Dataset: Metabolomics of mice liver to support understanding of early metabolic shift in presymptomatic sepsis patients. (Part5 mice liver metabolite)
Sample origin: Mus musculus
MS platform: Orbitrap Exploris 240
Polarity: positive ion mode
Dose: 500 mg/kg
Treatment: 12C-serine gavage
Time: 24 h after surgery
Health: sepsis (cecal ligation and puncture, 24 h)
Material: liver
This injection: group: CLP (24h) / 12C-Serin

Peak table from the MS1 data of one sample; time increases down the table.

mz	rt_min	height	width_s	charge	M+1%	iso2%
699.267	11.44	3.1e5	106	-	-	-
702.412	11.44	1.2e5	6	-	-	-
469.329	11.44	9.0e4	14	-	-	-
415.211	11.44	8.9e4	18	-	-	-
600.698	11.44	8.2e4	12	-	-	-
619.528	11.44	8.0e4	69	-	-	-
75.811	11.44	6.9e4	69	-	-	-
365.303	11.44	6.0e4	7	-	-	-
369.384	11.44	5.6e4	7	-	-	-
471.796	11.45	1.0e5	10	-	-	-
521.773	11.46	9.5e4	4	-	-	-
193.122	11.46	7.4e4	41	-	-	-
172.170	11.46	6.8e4	18	-	-	-
103.050	11.46	6.2e4	11	-	-	-
528.768	11.46	6.1e4	12	-	-	-
658.510	11.47	6.6e5	8	1	37	-
548.452	11.47	2.2e5	24	1	35	-
691.350	11.47	1.2e5	85	-	-	-
694.496	11.47	1.2e5	70	-	-	-
564.359	11.47	6.5e4	11	-	-	-
481.891	11.47	6.5e4	9	-	-	-
553.407	11.48	5.4e5	24	-	-	-
517.778	11.48	1.0e5	16	-	-	-
88.022	11.48	6.9e4	27	-	-	-
207.174	11.48	6.1e4	4	-	-	-
556.442	11.48	5.7e4	15	-	-	-
296.899	11.49	8.3e4	52	-	-	-
467.301	11.49	7.9e4	11	-	-	-
152.969	11.49	6.9e4	19	-	-	-
70.073	11.49	6.8e4	11	-	-	-
448.351	11.49	6.2e4	11	-	-	-
135.117	11.49	5.9e4	3	-	-	-
491.309	11.50	8.2e4	37	-	-	-
123.055	11.50	8.0e4	31	-	-	-
268.227	11.50	5.7e4	11	-	-	-
569.381	11.51	8.0e4	6	-	-	-
397.272	11.51	5.6e4	4	-	-	-
98.079	11.52	7.6e4	79	-	-	-
127.112	11.54	1.0e5	17	-	-	-
492.364	11.54	6.9e4	3	-	-	-
